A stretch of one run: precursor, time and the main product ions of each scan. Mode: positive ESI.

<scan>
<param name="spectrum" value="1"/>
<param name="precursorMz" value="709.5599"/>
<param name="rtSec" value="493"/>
<masses>353.2670 379.2824 354.2699 380.2847 355.2748 184.0721 381.2987</masses>
<heights>100 70 19 16 3 3 1</heights>
</scan>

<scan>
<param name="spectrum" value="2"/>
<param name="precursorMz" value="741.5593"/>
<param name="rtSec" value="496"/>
<masses>380.2834 381.2861 385.2578 379.2795 382.2904 265.2523 386.2567 385.7596 413.2156 184.0711</masses>
<heights>100 82 57 56 29 28 25 24 16 16</heights>
</scan>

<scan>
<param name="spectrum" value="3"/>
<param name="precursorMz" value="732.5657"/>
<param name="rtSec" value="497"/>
<masses>379.2816 380.2855 377.2669 378.2694</masses>
<heights>100 14 12 3</heights>
</scan>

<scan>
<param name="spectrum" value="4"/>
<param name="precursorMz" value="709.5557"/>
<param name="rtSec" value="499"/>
<masses>379.2813 265.2530 353.2680 184.0712 380.2913 339.2929 247.2388 351.2502 135.1192 381.2864</masses>
<heights>100 51 47 41 41 31 21 17 17 14</heights>
</scan>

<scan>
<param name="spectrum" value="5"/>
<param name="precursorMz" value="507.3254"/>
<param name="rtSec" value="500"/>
<masses>298.2567 240.2701 136.0745 222.0606 182.0816 319.0994 375.1682 358.3115 299.2622 507.3269</masses>
<heights>100 39 32 27 15 14 14 13 13 13</heights>
</scan>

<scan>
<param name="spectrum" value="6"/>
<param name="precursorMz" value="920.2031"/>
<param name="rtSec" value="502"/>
<masses>385.2586 357.2975 386.2626 413.2185 265.2495 563.9073 385.7578 563.4080 358.3029 564.4082</masses>
<heights>100 66 45 45 39 33 28 24 22 21</heights>
</scan>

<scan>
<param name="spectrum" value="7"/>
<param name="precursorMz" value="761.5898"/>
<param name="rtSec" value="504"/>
<masses>405.2960 379.2794 184.0723 406.2998 380.2851 377.2691 185.0774 407.3007 480.3539 146.9813</masses>
<heights>100 52 43 28 16 12 8 4 2 2</heights>
</scan>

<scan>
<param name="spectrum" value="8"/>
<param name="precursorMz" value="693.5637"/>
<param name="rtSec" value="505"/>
<masses>337.2753 379.2845 338.2703 377.2754 184.0751 380.2911 239.2304 378.2896 379.2468 337.1520</masses>
<heights>100 37 30 16 13 7 6 6 6 6</heights>
</scan>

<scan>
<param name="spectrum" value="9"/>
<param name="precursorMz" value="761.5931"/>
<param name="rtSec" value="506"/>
<masses>184.0725 405.2959 379.2865 380.2925 480.3353 406.3074 229.1338 377.2688 337.2919 339.2179</masses>
<heights>100 24 15 6 5 5 4 4 4 4</heights>
</scan>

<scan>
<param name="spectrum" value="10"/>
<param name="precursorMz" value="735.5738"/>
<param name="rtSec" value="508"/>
<masses>379.2829 377.2671 184.0724 380.2862 378.2703 185.0838 419.2817 381.2838 405.3006 380.9460</masses>
<heights>100 64 44 22 15 5 4 3 3 3</heights>
</scan>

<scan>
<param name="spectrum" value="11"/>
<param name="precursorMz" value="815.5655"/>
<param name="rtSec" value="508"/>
<masses>419.2765 184.0738 420.2765 421.2845 185.0738 413.2155 461.2660 418.2276 245.1269 178.8970</masses>
<heights>100 39 22 10 6 4 3 3 2 2</heights>
</scan>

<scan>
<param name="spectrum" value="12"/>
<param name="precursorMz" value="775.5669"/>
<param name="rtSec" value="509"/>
<masses>419.2757 420.2771 184.0744 377.2623 379.2864 421.2419 419.1973 421.2789 338.2773 228.1535</masses>
<heights>100 23 12 9 4 4 3 3 3 3</heights>
</scan>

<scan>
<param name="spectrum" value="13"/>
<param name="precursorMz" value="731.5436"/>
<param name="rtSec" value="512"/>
<masses>377.2648 184.0709 379.2799 378.2632 380.2847 375.2519 377.2018 185.0749 265.2484 381.2813</masses>
<heights>100 82 45 18 8 8 4 3 3 3</heights>
</scan>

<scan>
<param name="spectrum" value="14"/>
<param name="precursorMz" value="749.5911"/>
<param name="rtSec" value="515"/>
<masses>379.2795 393.2972 377.2664 380.2849 378.2676 394.2995 184.0700 392.3143 185.0783 258.1280</masses>
<heights>100 73 64 20 19 14 12 8 7 4</heights>
</scan>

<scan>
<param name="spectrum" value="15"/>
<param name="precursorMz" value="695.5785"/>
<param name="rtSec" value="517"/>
<masses>339.2871 379.2828 377.2664 340.2902 380.2840 337.2752 378.2676 335.2538 184.0724 324.1523</masses>
<heights>100 62 38 22 18 14 11 4 4 3</heights>
</scan>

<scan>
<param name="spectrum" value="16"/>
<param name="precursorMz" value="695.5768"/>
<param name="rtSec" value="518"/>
<masses>339.2865 379.2779 377.2632 340.2829 378.2684 337.2688 380.2840 311.2989 176.1385 339.2310</masses>
<heights>100 82 37 26 18 12 10 7 5 5</heights>
</scan>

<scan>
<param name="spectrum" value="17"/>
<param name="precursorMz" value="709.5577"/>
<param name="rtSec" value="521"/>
<masses>379.2821 377.2670 184.0753 353.2683 351.2516 380.2818 378.2744 352.2534 354.2732 707.4836</masses>
<heights>100 36 32 27 17 14 11 9 8 4</heights>
</scan>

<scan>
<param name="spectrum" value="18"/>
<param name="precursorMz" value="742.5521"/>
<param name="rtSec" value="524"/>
<masses>184.0735 306.2809 601.5158 307.2770 417.2362 185.0691 207.0818 173.0237 483.3107 104.1031</masses>
<heights>100 21 8 8 8 6 6 6 5 5</heights>
</scan>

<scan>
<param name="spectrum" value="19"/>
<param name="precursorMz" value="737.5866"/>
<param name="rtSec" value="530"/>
<masses>379.2810 380.2853 381.2960 377.2614 184.0745 378.2656 382.2894 133.0897 306.2854 186.0764</masses>
<heights>100 26 23 15 11 10 6 4 3 2</heights>
</scan>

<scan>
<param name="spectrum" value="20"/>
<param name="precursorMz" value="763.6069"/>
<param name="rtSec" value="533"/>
<masses>184.0738 407.3119 379.2812 377.2651 381.2984 380.2856 408.3126 378.2693 480.3274 382.3148</masses>
<heights>100 83 46 38 29 16 14 12 5 5</heights>
</scan>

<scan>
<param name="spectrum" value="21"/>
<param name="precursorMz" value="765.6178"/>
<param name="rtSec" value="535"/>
<masses>184.0731 407.3135 381.2956 408.3177 379.2793 382.2978 185.0746 125.0024 380.2809 133.0883</masses>
<heights>100 68 65 21 21 19 11 6 5 4</heights>
</scan>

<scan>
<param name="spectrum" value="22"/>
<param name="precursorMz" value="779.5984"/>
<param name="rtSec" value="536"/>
<masses>421.2891 422.2939 381.2944 184.0726 423.2900 382.3018 423.3407 379.2720 380.2964</masses>
<heights>100 20 14 7 4 3 2 1 1</heights>
</scan>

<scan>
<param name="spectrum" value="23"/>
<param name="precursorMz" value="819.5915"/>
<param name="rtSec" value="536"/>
<masses>421.2956 422.2950 184.0717 284.0045 104.1104 421.2033 421.2321 423.3002 141.0927 238.0416</masses>
<heights>100 43 26 7 6 6 5 5 4 4</heights>
</scan>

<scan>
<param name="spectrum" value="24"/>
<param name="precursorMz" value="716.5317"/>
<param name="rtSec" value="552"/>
<masses>184.0734 306.2817 185.0809 460.2863 438.2910 267.2930 145.0601 204.0872 197.1129 153.1132</masses>
<heights>100 13 10 7 6 6 5 5 5 5</heights>
</scan>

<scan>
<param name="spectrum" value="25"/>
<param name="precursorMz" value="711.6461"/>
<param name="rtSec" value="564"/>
<masses>367.3176 368.3226 184.0759 369.3242 379.2831 217.1343 589.4937 624.3489 117.0890 335.1706</masses>
<heights>100 28 12 11 8 7 7 7 5 5</heights>
</scan>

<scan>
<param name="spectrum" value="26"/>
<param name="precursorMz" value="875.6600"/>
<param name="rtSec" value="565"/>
<masses>449.3235 450.3236 599.4959 450.2927 267.9981 184.0688 161.1173 599.2311 252.2499 447.1553</masses>
<heights>100 21 14 8 7 6 6 6 6 6</heights>
</scan>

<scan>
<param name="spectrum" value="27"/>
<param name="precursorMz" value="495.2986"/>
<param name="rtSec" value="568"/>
<masses>495.2993 184.0753 251.0710 363.1925 362.2008 284.8089 363.7777 249.1497</masses>
<heights>100 18 8 6 5 5 5 5</heights>
</scan>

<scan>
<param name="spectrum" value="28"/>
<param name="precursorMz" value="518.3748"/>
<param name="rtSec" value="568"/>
<masses>361.1935 305.1274 362.1967 417.2575 418.2557 473.3238 249.0649 306.1382 417.2150 474.3136</masses>
<heights>100 40 21 20 10 9 7 7 4 3</heights>
</scan>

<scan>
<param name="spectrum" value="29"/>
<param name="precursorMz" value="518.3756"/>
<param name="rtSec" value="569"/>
<masses>361.1914 305.1308 417.2571 362.1955 418.2494 249.0727 306.1326 474.3267 104.1051 140.1090</masses>
<heights>100 41 28 28 8 7 6 4 4 4</heights>
</scan>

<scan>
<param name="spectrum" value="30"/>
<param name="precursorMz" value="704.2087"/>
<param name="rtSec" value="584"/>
<masses>355.0696 184.0734 223.0641 299.0614 359.0274 356.0717 357.0696 371.1005 285.0101 429.0895</masses>
<heights>100 88 51 39 34 31 25 22 22 18</heights>
</scan>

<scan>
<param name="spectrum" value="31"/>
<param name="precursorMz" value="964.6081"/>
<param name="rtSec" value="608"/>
<masses>964.5956 338.2723 337.2712 619.5029 340.2885 601.5087 618.5226 145.0528 339.2860 619.5457</masses>
<heights>100 20 18 12 11 9 9 8 7 6</heights>
</scan>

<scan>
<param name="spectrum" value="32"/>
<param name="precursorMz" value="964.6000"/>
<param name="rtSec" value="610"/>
<masses>964.6029 338.2759 337.2732 339.2799 619.5129 618.5174 683.3627 340.2884 617.5073 600.5100</masses>
<heights>100 19 18 9 7 5 5 4 4 4</heights>
</scan>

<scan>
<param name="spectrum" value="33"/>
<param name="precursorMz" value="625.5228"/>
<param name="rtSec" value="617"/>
<masses>622.0273 623.0290 540.0128 415.9859 541.0179 393.9697 477.9968 395.9686 558.0193 289.9449</masses>
<heights>100 42 16 7 6 6 5 4 4 4</heights>
</scan>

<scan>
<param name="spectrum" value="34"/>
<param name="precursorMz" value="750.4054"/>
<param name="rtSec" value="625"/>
<masses>709.3814 711.3826 710.3889 712.3823 693.3411 710.2701 713.3901 695.3626 711.2880 123.1191</masses>
<heights>100 53 48 19 5 4 4 4 3 3</heights>
</scan>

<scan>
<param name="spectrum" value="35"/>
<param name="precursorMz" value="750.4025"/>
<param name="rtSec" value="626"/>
<masses>709.3721 711.3712 710.3834 712.3831 713.3804 711.2727 710.2853 748.5610 185.0698 693.3570</masses>
<heights>100 50 40 18 6 5 4 2 2 2</heights>
</scan>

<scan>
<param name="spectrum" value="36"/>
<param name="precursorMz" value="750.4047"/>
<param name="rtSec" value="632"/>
<masses>709.3790 711.3789 710.3816 712.3799 713.3641 712.3177 711.2031 694.3645</masses>
<heights>100 45 40 14 2 1 1 1</heights>
</scan>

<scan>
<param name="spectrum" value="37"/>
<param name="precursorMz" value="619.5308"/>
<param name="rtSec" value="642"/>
<masses>539.9982 351.9458 413.9883 558.0221 373.9645 393.9612 478.9778 476.0214 371.9653 477.9456</masses>
<heights>100 34 30 28 21 18 17 15 15 15</heights>
</scan>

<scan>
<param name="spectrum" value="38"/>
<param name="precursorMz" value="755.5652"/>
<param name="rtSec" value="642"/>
<masses>711.3784 712.3783 713.4040 713.3684 710.3730 337.2821 711.2687 184.0733 696.3250 313.2881</masses>
<heights>100 62 19 15 11 7 5 4 4 4</heights>
</scan>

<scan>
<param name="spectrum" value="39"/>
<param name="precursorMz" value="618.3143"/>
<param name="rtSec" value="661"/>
<masses>333.0668 521.2227 335.0657 558.4822 315.0549 334.0712 522.2312 523.2164 317.0520 540.0059</masses>
<heights>100 71 36 27 27 24 21 21 16 14</heights>
</scan>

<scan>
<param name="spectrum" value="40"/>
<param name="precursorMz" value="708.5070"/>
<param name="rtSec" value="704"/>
<masses>551.3256 607.3879 495.2638 663.4507 608.3923 552.3283 664.4534 496.2665 609.3969 439.2002</masses>
<heights>100 97 54 52 40 38 37 17 12 8</heights>
</scan>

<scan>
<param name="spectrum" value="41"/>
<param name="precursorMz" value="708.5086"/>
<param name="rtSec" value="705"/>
<masses>607.3876 551.3267 663.4512 495.2633 608.3915 664.4566 552.3293 496.2670 439.2023 609.3998</masses>
<heights>100 92 64 59 41 32 29 22 13 9</heights>
</scan>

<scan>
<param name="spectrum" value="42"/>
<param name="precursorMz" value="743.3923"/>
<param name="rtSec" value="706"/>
<masses>685.4305 686.4410 687.4301 686.3824 108.9272 315.0651</masses>
<heights>100 47 13 11 6 5</heights>
</scan>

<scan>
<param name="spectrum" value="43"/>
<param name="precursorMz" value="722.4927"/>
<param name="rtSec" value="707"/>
<masses>685.4355 551.3277 607.3965 608.3911 663.4592 495.2621 686.4564 639.4990 663.4176 496.2748</masses>
<heights>100 11 10 7 5 5 5 4 4 3</heights>
</scan>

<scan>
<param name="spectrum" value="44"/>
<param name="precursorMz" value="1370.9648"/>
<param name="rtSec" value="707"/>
<masses>708.5190 709.5215 663.4579 710.5314 664.4739 664.4122 663.4023 395.2666 709.3412 371.0746</masses>
<heights>100 43 17 13 11 10 7 4 4 3</heights>
</scan>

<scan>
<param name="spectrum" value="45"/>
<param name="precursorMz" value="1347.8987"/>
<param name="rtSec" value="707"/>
<masses>685.4413 686.4420 687.4471 664.4430 664.4811 685.2477 686.3300 663.4445 666.4284 681.4980</masses>
<heights>100 47 10 9 6 5 4 3 3 3</heights>
</scan>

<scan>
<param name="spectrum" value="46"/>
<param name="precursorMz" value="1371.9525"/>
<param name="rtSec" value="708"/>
<masses>708.5115 709.5123 663.4580 710.5162 664.4630 608.4198 710.4639 663.3950</masses>
<heights>100 41 24 18 10 4 3 3</heights>
</scan>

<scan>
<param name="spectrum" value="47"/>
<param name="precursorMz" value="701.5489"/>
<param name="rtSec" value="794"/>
<masses>184.0729 226.9529 337.2716 158.9631 124.9976 185.0745 362.8552 339.2907 341.2571 279.2483</masses>
<heights>100 33 13 6 5 4 4 3 3 3</heights>
</scan>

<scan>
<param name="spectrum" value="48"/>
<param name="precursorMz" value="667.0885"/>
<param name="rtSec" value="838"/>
<masses>622.0277 623.0350 540.0004 477.9883 558.0157 624.0833 540.9938 397.7462 555.8039 452.7940</masses>
<heights>100 26 10 6 2 2 2 2 2 2</heights>
</scan>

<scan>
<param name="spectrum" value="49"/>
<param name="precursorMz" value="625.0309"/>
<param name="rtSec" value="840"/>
<masses>622.0281 623.0323 540.0037 477.9892 558.0169 475.9972 455.9878 393.9672 541.0054 415.9735</masses>
<heights>100 27 14 6 4 3 3 3 3 2</heights>
</scan>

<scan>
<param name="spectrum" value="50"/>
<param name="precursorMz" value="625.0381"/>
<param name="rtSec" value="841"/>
<masses>622.0300 623.0333 540.0052 477.9897 558.0196 475.9932 393.9692 541.0091 415.9775 331.9539</masses>
<heights>100 25 12 5 5 3 3 3 2 2</heights>
</scan>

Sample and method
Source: Mus musculus
Acquired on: maXis
Preparation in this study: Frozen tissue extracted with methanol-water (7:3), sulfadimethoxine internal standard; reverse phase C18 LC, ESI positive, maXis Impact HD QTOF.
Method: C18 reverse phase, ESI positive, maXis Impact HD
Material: stomach
Treatment: gavage of Taurocholic acid
Extract: methanol-water (7:3)
Background: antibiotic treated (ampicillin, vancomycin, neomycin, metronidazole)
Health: healthy
Study: Antibiotic Mice All Tissue
MassIVE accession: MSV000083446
